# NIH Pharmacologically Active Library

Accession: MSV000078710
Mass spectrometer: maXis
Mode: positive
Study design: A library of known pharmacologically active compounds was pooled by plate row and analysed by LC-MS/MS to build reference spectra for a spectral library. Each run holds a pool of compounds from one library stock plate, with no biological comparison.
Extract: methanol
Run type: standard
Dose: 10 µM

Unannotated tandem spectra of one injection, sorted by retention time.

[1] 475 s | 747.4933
107.0455, 16
115.0012, 14
157.0997, 15
174.1252, 18
205.0550, 14
205.0857, 16
206.0878, 15
232.0936, 14
251.0863, 54
251.1200, 14
252.0958, 15
320.1949, 15
320.2910, 14
335.1717, 14
357.0609, 15
403.1522, 14
407.7572, 14
584.3964, 15
627.4510, 15
674.5717, 14
720.9324, 15
747.5015, 100

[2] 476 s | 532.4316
89.0070, 9
96.0928, 9
105.0021, 51
106.0011, 8
109.1031, 12
111.1219, 8
115.0178, 24
127.1496, 8
133.0318, 12
133.1057, 8
143.0153, 100
144.0189, 13
163.1516, 8
165.0956, 8
179.1032, 8
193.1700, 8
245.1160, 8
251.0499, 8
274.1849, 8
329.2170, 8
369.2062, 18
413.2576, 8

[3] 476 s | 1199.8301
537.3925, 100
538.3965, 27
539.3928, 7
540.3962, 2
685.4318, 13
686.4347, 4
687.4422, 3

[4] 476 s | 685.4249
171.0970, 12
174.0464, 10
194.0035, 12
207.0202, 12
236.0522, 12
241.1188, 10
275.1184, 13
281.7107, 11
441.2049, 12
446.7955, 11
509.2803, 15
525.2870, 11
529.3320, 12
537.3939, 16
569.3900, 11
583.3389, 10
591.5875, 10
604.4371, 12
645.5084, 13
683.2530, 12
683.4311, 23
685.4333, 100

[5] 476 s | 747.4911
92.8697, 24
134.0696, 23
175.0798, 25
189.0885, 24
205.0857, 50
207.1004, 23
223.0961, 26
233.0831, 71
236.9491, 25
251.0931, 67
251.1239, 23
252.0988, 33
253.1046, 23
269.0916, 23
313.1992, 25
650.5135, 25
689.4853, 36
703.4303, 25
744.5420, 33
744.9917, 23
745.5338, 32
747.4893, 100

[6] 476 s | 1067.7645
143.0084, 14
167.1728, 14
223.1571, 14
263.2034, 15
313.1839, 14
315.1688, 16
323.7878, 18
496.2975, 16
537.3936, 88
538.3929, 43
539.3898, 24
540.3980, 15
546.8533, 14
551.4122, 66
552.4063, 17
553.3756, 100
553.4500, 23
554.3758, 40
555.3722, 46
556.3583, 24
557.4701, 14
1065.9128, 14

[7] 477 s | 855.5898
115.8523, 44
143.0174, 70
144.0266, 41
145.8549, 47
161.0219, 77
180.9459, 49
182.9299, 41
202.9651, 65
218.9984, 100
245.0270, 47
261.0219, 49
273.0498, 56
294.8936, 42
329.1075, 56
329.2148, 49
330.1064, 58
330.2304, 46
331.0339, 44
331.1011, 68
538.4056, 72
853.5985, 59
855.5812, 42

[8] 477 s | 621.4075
164.9244, 13
168.9379, 28
186.9505, 17
224.9483, 18
240.8994, 13
240.9576, 100
242.9564, 70
268.1509, 13
312.7309, 13
343.0592, 13
409.1440, 28
410.1416, 26
411.1403, 69
412.1342, 16
531.3626, 13
537.3853, 17
577.3350, 50
578.3309, 18
579.3235, 48
580.3337, 37
581.3420, 13
621.4167, 84

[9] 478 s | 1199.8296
537.3936, 100
538.1826, 3
538.3954, 36
539.3966, 10
685.4369, 14
686.4346, 7

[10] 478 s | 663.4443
289.0987, 23
345.1641, 33
346.1537, 12
383.1400, 11
390.4492, 11
401.2262, 18
402.2439, 13
439.2013, 23
440.2011, 19
441.2259, 9
495.2647, 63
496.2632, 16
551.3245, 100
552.3259, 24
553.3332, 13
607.3875, 59
607.4454, 11
608.3931, 30
661.4199, 11
661.4792, 14
661.5369, 12
663.4501, 20

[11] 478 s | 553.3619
105.0616, 32
135.1249, 31
136.0218, 30
147.0738, 31
166.1707, 33
175.1089, 30
191.1696, 36
199.0989, 32
218.0870, 33
219.1759, 47
223.1423, 32
248.2704, 36
264.1149, 31
285.1790, 34
285.2530, 31
298.2597, 31
298.3489, 31
328.3199, 35
513.5204, 33
550.6245, 53
551.3266, 100
551.6302, 94

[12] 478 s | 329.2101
104.9063, 47
108.9279, 49
117.1284, 52
132.9404, 48
134.9514, 48
137.8969, 61
139.0000, 46
147.8085, 56
162.9362, 88
167.0159, 51
173.1181, 46
178.9435, 51
185.1279, 71
190.9360, 47
200.1309, 46
204.9891, 49
216.9773, 47
222.9600, 51
249.0048, 69
259.0355, 49
312.2304, 100
313.2310, 57

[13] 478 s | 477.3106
91.0621, 34
108.0859, 42
122.0407, 49
122.1089, 44
144.0935, 43
155.0829, 40
157.1021, 38
174.1409, 56
180.9460, 36
185.1387, 34
223.2047, 34
243.1103, 41
250.1148, 33
274.9996, 38
279.1509, 39
291.1203, 41
306.1730, 47
417.3586, 40
437.2976, 38
475.3211, 100
475.3777, 57
475.4057, 69

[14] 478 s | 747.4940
133.0942, 16
186.1204, 18
197.1098, 16
205.0844, 16
206.0877, 15
251.0868, 33
251.1136, 15
252.0924, 16
269.0984, 29
351.1185, 16
461.2915, 16
464.2416, 15
520.4946, 16
538.4011, 32
539.6858, 15
556.3805, 21
687.4617, 32
688.4711, 19
691.9379, 15
744.5325, 23
745.4102, 18
747.4950, 100

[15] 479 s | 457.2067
142.0641, 11
167.0714, 5
168.0777, 4
169.0778, 3
170.0707, 5
185.1081, 3
194.0823, 3
195.0913, 3
196.0864, 5
202.0817, 2
205.0696, 3
206.0792, 3
219.0912, 13
220.0922, 6
244.0845, 5
245.0942, 4
246.1020, 100
247.1067, 29
248.1100, 3
291.1118, 3
337.1447, 2
441.1789, 3

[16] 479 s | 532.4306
104.9972, 17
107.0949, 11
113.1283, 13
115.0208, 35
116.0237, 12
121.0860, 12
123.1135, 10
143.0168, 100
145.0075, 11
151.1398, 11
161.0837, 12
242.1800, 10
275.1876, 11
315.7970, 12
322.1315, 10
361.1606, 13
424.8163, 11
426.7960, 12
490.2984, 15
493.3486, 12
529.4431, 16
530.4354, 17

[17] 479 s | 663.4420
179.9673, 13
327.0874, 15
345.1542, 48
357.9262, 14
401.2196, 17
419.2268, 16
431.2609, 14
439.2004, 43
440.2057, 27
495.2643, 97
496.2580, 28
497.2898, 23
537.3844, 15
551.3235, 100
552.3270, 74
553.3350, 35
607.3884, 87
608.3851, 32
660.4478, 18
661.4261, 35
661.4584, 18
663.4391, 34

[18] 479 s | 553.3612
73.1028, 10
115.9658, 11
149.1375, 10
151.1153, 11
159.1193, 10
170.0960, 12
178.1561, 11
199.1072, 9
203.1862, 11
219.0079, 11
220.1851, 13
276.1725, 11
300.3635, 9
323.2542, 10
506.2661, 11
510.2643, 10
515.3233, 9
550.6122, 48
551.3308, 100
551.4064, 16
551.4225, 20
551.6237, 19

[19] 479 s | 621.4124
161.1115, 9
164.9305, 9
168.9350, 18
220.0164, 8
222.9428, 12
224.9409, 11
240.9560, 100
241.9540, 11
242.9550, 56
243.9564, 11
277.1590, 9
361.7055, 8
409.1536, 27
410.1490, 10
411.1410, 34
414.1400, 8
537.4064, 10
538.4028, 9
577.3354, 28
578.3328, 32
579.3279, 38
580.3417, 19

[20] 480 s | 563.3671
149.1254, 10
193.0786, 10
212.1665, 12
216.0693, 11
219.1729, 11
240.0228, 12
243.1163, 10
244.0452, 10
282.2706, 13
299.2986, 11
327.2062, 13
503.4210, 10
516.3702, 10
519.3596, 11
521.3591, 17
522.1212, 13
522.4396, 10
523.3772, 11
525.3690, 15
544.7745, 13
561.3920, 40
563.3691, 100

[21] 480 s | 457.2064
107.0887, 5
142.0639, 19
146.0625, 5
187.1182, 5
194.0804, 8
196.0868, 10
197.0921, 8
204.8181, 5
206.0834, 5
216.7955, 5
219.0889, 13
220.0849, 5
230.0809, 8
231.0775, 7
244.0831, 5
245.0946, 6
246.1011, 100
247.1045, 24
248.1110, 5
351.1520, 7
442.1882, 5
455.3393, 6

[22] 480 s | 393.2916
61.0112, 7
76.0037, 7
80.0098, 6
121.0291, 6
149.0223, 100
150.0242, 15
151.0329, 11
158.9637, 10
174.0936, 11
197.1125, 8
204.1776, 11
251.1766, 9
254.1125, 7
278.8914, 8
281.1563, 10
281.1780, 9
282.1819, 7
313.3224, 7
322.2443, 8
326.2456, 10
375.1453, 7
391.2910, 7

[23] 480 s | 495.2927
114.0703, 3
122.0912, 3
123.1138, 3
162.8823, 3
190.8699, 3
202.2142, 3
229.2398, 4
232.1905, 3
250.1146, 3
251.1577, 3
312.8329, 3
334.3193, 3
375.4075, 3
378.4254, 3
385.2317, 3
399.8098, 3
405.2768, 4
409.2896, 3
414.0590, 3
436.4681, 3
445.2904, 3
495.2990, 100

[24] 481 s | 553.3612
95.0789, 29
117.9591, 34
137.1383, 29
145.0651, 31
155.1423, 32
163.1034, 28
180.1622, 33
219.1859, 29
223.0024, 33
225.0361, 34
251.1892, 29
270.9448, 33
283.0385, 29
298.3297, 39
459.3013, 31
465.2368, 31
535.3892, 29
549.4394, 32
550.6292, 46
551.3288, 69
551.4299, 46
551.6328, 100

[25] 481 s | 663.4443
188.1064, 16
289.0923, 17
309.2737, 26
327.0708, 22
329.1028, 19
345.1561, 40
346.1571, 15
383.1405, 22
439.1981, 42
440.2120, 19
491.2817, 18
495.2615, 54
496.2688, 40
551.3260, 100
552.3298, 59
603.6542, 16
607.3871, 91
608.3932, 35
659.8928, 16
661.4446, 25
661.5004, 15
663.4401, 42

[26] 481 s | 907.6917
393.2957, 14
394.2986, 3
537.3934, 100
538.3960, 27
539.3962, 8
540.3956, 2

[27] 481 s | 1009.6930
495.2965, 38
496.3017, 16
497.3004, 2
537.3931, 100
538.3965, 31
539.3920, 13
540.3957, 4

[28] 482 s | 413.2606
102.9381, 33
106.0695, 28
119.0837, 32
121.1101, 37
122.0912, 26
122.1066, 31
144.9788, 26
145.9727, 36
156.0759, 27
171.0067, 42
177.1586, 26
189.0171, 95
195.0862, 40
212.1508, 26
219.9898, 30
301.1391, 100
303.1226, 26
341.1300, 32
353.1935, 25
411.3308, 36
411.3741, 25
413.2631, 44

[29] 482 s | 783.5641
122.0977, 2
301.1391, 8
302.1402, 2
393.2967, 100
394.2981, 21
395.3013, 4
413.2645, 54
413.3185, 2
414.2678, 14

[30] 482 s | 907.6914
393.2943, 13
394.2969, 3
537.3923, 100
538.3954, 27
539.3945, 8
540.3962, 3

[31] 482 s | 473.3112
73.0228, 9
93.0788, 10
96.9865, 11
102.9159, 9
132.0903, 10
158.8859, 9
172.1686, 10
173.0335, 13
180.9378, 10
185.1292, 9
190.0730, 9
215.1808, 9
249.0664, 92
250.0713, 11
305.1264, 71
306.1291, 17
353.0888, 9
361.1892, 100
362.1967, 28
369.3466, 9
417.2490, 18
471.3658, 10

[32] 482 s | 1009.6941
179.9165, 3
226.8262, 3
226.9508, 4
300.1255, 2
328.3125, 2
350.7513, 3
449.0996, 3
452.0232, 2
473.4123, 3
487.1479, 3
495.2969, 34
495.8983, 3
496.3010, 16
497.3077, 6
536.8962, 3
537.3931, 100
538.3941, 29
538.4730, 3
539.3948, 16
540.3989, 4
563.4731, 3
798.5361, 2

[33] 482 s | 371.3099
98.9111, 33
100.9845, 30
101.0589, 61
102.0635, 22
103.0694, 29
111.0436, 44
112.0449, 26
123.0410, 27
129.0539, 100
130.0667, 26
147.0689, 25
183.0968, 22
187.0392, 25
201.1062, 26
209.1103, 22
273.1739, 23
274.2375, 22
287.1418, 24
306.2773, 22
307.3092, 29
321.6922, 25
369.4203, 47

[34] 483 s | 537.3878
90.9938, 2
173.9152, 2
204.9863, 2
235.9667, 2
254.1539, 2
270.0088, 2
284.3058, 2
303.7955, 2
323.1542, 2
354.8491, 2
359.8231, 2
363.1609, 2
368.9989, 2
369.2084, 4
370.2093, 2
393.3137, 2
480.3148, 2
480.7031, 2
495.2968, 14
496.2982, 4
535.3850, 2
537.3927, 100

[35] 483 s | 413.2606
119.0968, 17
141.0255, 15
151.1571, 16
170.0105, 20
171.0031, 28
185.9955, 20
189.0163, 48
190.1637, 23
222.1118, 18
245.1785, 22
254.1856, 15
255.1195, 19
257.2220, 20
262.2325, 20
266.1275, 17
287.2298, 15
299.2540, 19
301.1377, 100
304.1807, 22
313.1641, 23
358.3785, 15
411.3098, 19

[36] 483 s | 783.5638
122.0971, 17
129.9888, 8
189.0044, 6
197.9771, 7
233.1677, 7
281.1694, 8
301.1422, 16
316.1617, 7
385.7908, 8
393.2938, 100
394.2982, 37
395.3280, 7
396.2997, 6
413.2646, 57
414.2672, 20
424.0089, 7
532.3267, 6
544.3894, 8
551.3331, 11
607.3917, 7
780.5143, 7
780.5527, 9

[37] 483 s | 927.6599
413.2642, 9
414.2633, 2
537.3926, 100
538.3961, 27
539.3921, 11
540.3853, 3

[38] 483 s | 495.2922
109.0981, 18
131.0880, 17
179.1033, 17
182.0991, 16
235.0931, 19
251.0538, 20
265.0571, 15
282.1954, 21
284.7961, 19
363.7957, 15
407.1023, 16
425.8059, 17
477.4705, 15
477.5444, 18
478.3495, 15
479.4340, 19
491.7278, 17
492.4607, 16
493.2340, 17
493.2782, 17
493.3332, 16
495.2936, 100

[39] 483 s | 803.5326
171.0085, 16
177.0554, 14
189.0154, 25
226.9463, 16
247.2460, 13
291.2003, 15
301.1371, 32
333.1523, 13
375.1957, 12
411.3340, 13
413.2652, 100
414.2677, 46
415.2662, 23
417.3699, 14
491.2512, 12
537.3746, 17
538.3815, 20
544.2361, 13
544.3775, 14
750.3909, 17
753.3545, 13
800.4544, 12

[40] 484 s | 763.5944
134.0558, 35
151.1571, 39
171.1361, 35
184.8897, 35
249.1148, 39
249.1653, 34
301.1404, 52
331.2151, 37
351.7252, 41
357.1775, 34
387.3914, 34
393.2900, 58
400.1126, 36
538.3985, 100
538.4520, 48
553.3424, 35
594.0641, 40
618.3701, 40
720.4247, 38
741.7955, 40
761.4795, 47
761.8846, 63

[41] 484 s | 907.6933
141.8469, 13
153.9028, 10
158.9562, 10
226.9496, 11
240.8964, 9
280.0596, 12
312.1892, 11
372.2483, 9
393.2951, 14
394.3011, 12
397.3028, 11
405.8182, 9
413.2643, 10
460.1722, 11
536.3710, 10
537.3902, 100
538.3928, 26
539.3972, 14
567.3924, 12
588.2568, 10
786.0767, 10
904.6133, 10

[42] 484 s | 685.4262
147.0594, 3
158.9613, 4
173.1129, 3
183.1024, 3
221.0830, 3
223.0740, 3
238.0290, 3
238.1579, 3
251.0917, 3
282.2758, 3
339.1664, 3
369.2169, 3
413.2741, 3
497.2867, 4
521.2549, 3
537.3962, 9
538.3848, 4
561.3779, 3
644.1989, 3
661.7815, 3
683.4297, 5
685.4326, 100

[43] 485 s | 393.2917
46.0131, 14
114.9628, 15
142.9633, 12
149.0229, 100
150.0246, 18
158.9688, 9
173.1077, 24
174.1305, 13
177.1561, 12
179.0714, 14
202.1550, 12
203.1751, 15
203.2006, 12
224.1425, 13
256.1634, 14
269.1689, 13
276.2290, 16
277.1262, 14
312.3264, 16
322.1425, 16
391.2481, 10
391.2914, 13

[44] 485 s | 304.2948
83.9218, 24
91.0495, 19
118.9275, 24
119.0752, 24
126.0643, 27
134.0581, 21
143.1013, 27
146.0594, 27
147.0884, 20
161.0763, 36
176.9602, 58
212.2363, 100
213.2437, 24
228.0963, 23
228.1564, 25
248.1326, 27
287.2096, 27
287.2400, 18
289.1592, 21
290.1416, 25
290.1891, 29
302.1741, 25

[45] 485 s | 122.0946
72.0549, 3
89.0374, 27
92.0587, 34
94.0686, 36
106.0680, 75
107.0711, 100
107.1382, 7
122.0941, 64

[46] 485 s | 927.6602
117.0896, 9
135.0833, 12
136.1171, 10
264.2056, 12
275.1648, 11
335.4014, 10
341.6820, 10
347.1563, 10
353.3772, 9
413.2686, 12
439.3550, 10
467.3692, 11
468.3551, 12
469.3722, 11
536.1960, 11
537.3915, 100
538.3989, 45
539.3945, 14
540.4215, 13
582.3053, 10
926.1076, 12
927.6571, 14

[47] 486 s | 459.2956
91.0506, 2
95.0490, 3
105.0676, 3
133.1768, 2
141.0076, 5
142.0639, 3
147.1156, 15
159.0191, 12
213.1650, 3
215.1369, 2
232.9371, 2
235.0504, 100
236.0531, 20
245.0910, 2
246.1008, 3
291.1130, 78
292.1165, 18
347.1753, 67
348.1784, 17
349.1903, 3
365.1823, 4
403.2354, 3

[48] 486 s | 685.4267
198.1169, 5
210.9910, 4
219.1198, 5
221.0852, 4
225.0281, 4
227.1266, 5
227.1485, 13
230.0450, 5
231.1422, 6
270.1491, 4
281.0328, 4
291.1178, 4
341.0159, 9
343.0074, 5
429.1125, 5
478.9978, 4
481.2831, 8
537.3894, 5
561.6365, 4
573.2956, 5
683.4260, 5
685.4299, 100

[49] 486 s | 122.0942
69.8834, 30
80.8720, 31
84.8872, 35
93.0635, 39
94.0781, 35
104.0538, 34
106.0666, 50
107.0725, 100
120.0773, 22
122.0978, 30

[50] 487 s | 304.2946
58.9777, 33
64.9519, 46
91.0561, 75
107.9700, 19
121.0969, 22
153.0126, 31
158.0540, 20
160.1151, 38
163.1084, 32
165.0486, 31
173.1153, 28
184.1190, 37
196.0854, 32
206.7853, 15
212.2438, 100
230.0360, 42
259.1375, 13
274.1386, 21
276.1423, 23
277.1590, 25
286.2150, 12
287.1519, 36

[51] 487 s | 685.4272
121.8714, 3
147.0744, 3
158.9662, 3
167.0441, 3
199.0904, 2
226.1523, 3
227.1488, 3
228.0991, 4
228.1758, 3
232.1420, 3
235.0472, 4
281.0663, 3
330.1508, 2
332.2917, 3
367.6693, 3
448.7244, 3
481.2760, 4
496.2398, 3
603.4050, 3
629.3517, 3
683.4277, 8
685.4345, 100

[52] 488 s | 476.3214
51.0277, 4
78.9363, 4
141.0064, 3
147.1173, 6
159.0203, 8
160.0698, 4
189.1604, 3
215.1691, 3
217.0447, 4
235.0499, 65
236.0550, 19
263.7268, 4
270.8236, 4
291.1114, 51
292.0329, 4
292.1173, 17
347.1744, 100
348.1791, 22
360.0759, 4
403.2338, 9
404.2467, 7
473.3820, 6

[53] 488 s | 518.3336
107.9328, 3
137.1313, 3
139.1220, 4
147.1146, 4
159.0490, 3
178.2040, 3
235.0499, 28
236.0552, 7
291.1151, 19
301.2953, 3
347.1763, 47
348.1758, 10
349.1823, 4
402.3371, 3
403.2393, 4
404.2347, 4
424.4432, 4
481.2838, 100
482.0260, 3
482.2861, 9
499.2968, 3
516.4243, 3

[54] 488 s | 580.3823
106.0681, 10
122.0957, 100
123.0933, 21
124.0866, 49
186.9428, 9
240.9599, 15
242.9547, 16
260.0667, 10
265.1250, 10
291.1526, 10
347.1787, 14
353.0926, 12
385.2669, 11
409.1511, 25
410.1534, 10
411.1403, 17
465.2156, 19
466.2133, 16
522.2790, 16
577.3079, 9
577.3463, 10
578.3139, 12

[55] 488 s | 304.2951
91.0523, 19
91.0571, 18
91.0647, 28
137.0591, 14
158.0766, 15
172.1112, 12
184.1163, 21
193.9952, 12
196.9645, 16
205.8877, 15
212.2372, 100
213.2427, 15
247.1238, 19
249.1524, 16
250.1588, 15
272.1255, 18
286.1444, 15
286.2017, 16
287.1655, 18
290.1617, 17
302.1912, 12
304.2974, 36

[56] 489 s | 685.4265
84.9570, 1
108.0773, 2
111.8554, 2
147.0643, 2
149.0435, 1
223.0868, 1
225.0417, 2
226.0386, 1
227.1562, 2
281.0475, 2
417.2650, 1
496.2709, 2
536.6060, 1
541.3470, 2
552.3248, 1
553.3215, 2
562.2220, 1
574.3243, 2
599.3344, 2
683.4242, 2
683.5342, 1
685.4329, 100

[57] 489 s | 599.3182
108.0786, 2
111.1135, 2
114.0873, 2
123.1183, 2
143.0846, 2
189.0810, 2
325.9978, 2
363.6920, 2
404.9445, 2
415.2143, 2
469.5142, 2
470.2391, 2
474.0797, 2
489.4748, 2
503.1139, 2
517.3614, 2
547.3515, 2
583.2918, 2
596.4142, 2
596.6962, 2
597.4924, 4
599.3249, 100

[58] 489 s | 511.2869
107.0867, 13
121.0948, 11
128.0340, 11
143.0155, 10
155.0878, 11
175.1514, 12
187.1537, 11
242.1212, 14
254.1887, 11
255.0427, 11
307.7946, 11
318.7895, 12
332.2155, 12
341.8327, 14
365.7636, 12
369.3659, 11
450.4210, 13
489.4836, 16
498.4193, 11
508.2962, 18
509.4288, 11
511.2888, 100

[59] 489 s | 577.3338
103.0542, 19
133.0942, 21
137.1476, 23
168.9334, 22
240.9559, 41
249.1776, 19
251.0450, 20
259.0528, 37
259.0896, 24
275.0425, 22
297.2122, 23
315.1184, 31
353.0956, 37
354.1021, 32
397.1043, 22
409.1537, 69
410.1612, 30
465.2129, 100
466.2078, 23
521.2811, 24
522.2828, 25
575.3769, 28

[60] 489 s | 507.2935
111.1135, 17
121.0974, 18
123.1161, 17
137.0428, 20
145.1035, 20
150.1285, 19
175.1457, 23
227.8287, 20
266.0722, 20
303.3064, 23
305.0873, 18
307.1803, 17
322.1209, 34
323.9919, 17
353.2049, 16
359.3210, 16
362.2017, 19
433.2696, 18
464.3031, 17
469.4107, 17
505.3378, 100
507.2966, 51

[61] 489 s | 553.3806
139.1126, 24
163.1517, 26
177.1163, 28
183.1077, 26
227.1712, 23
239.0279, 23
286.8014, 28
298.3531, 56
299.3469, 25
313.1288, 27
313.1708, 100
315.1961, 26
369.2244, 24
415.1940, 28
494.4856, 26
511.2902, 99
512.2899, 61
550.4432, 25
550.6221, 43
551.4116, 54
551.8477, 29
553.3813, 33

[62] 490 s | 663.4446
66.9645, 4
251.0473, 7
307.1056, 10
327.0766, 21
328.0805, 5
345.1617, 7
363.1690, 5
383.1397, 47
384.1451, 9
401.2243, 5
439.2002, 45
440.2039, 22
475.2811, 4
495.2639, 100
496.2656, 30
551.3270, 54
552.3325, 17
553.3285, 8
607.3882, 27
608.3886, 13
661.4476, 4
663.4512, 10

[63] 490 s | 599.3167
109.0961, 13
111.0423, 12
147.1222, 11
151.1498, 14
186.1178, 15
189.1660, 11
204.1039, 11
233.8009, 11
302.1672, 11
330.8893, 12
332.1650, 11
376.2568, 11
386.4167, 11
488.4320, 20
552.8417, 12
554.8419, 14
574.8796, 14
580.5967, 13
596.4292, 12
597.5037, 15
597.5582, 12
599.3223, 100
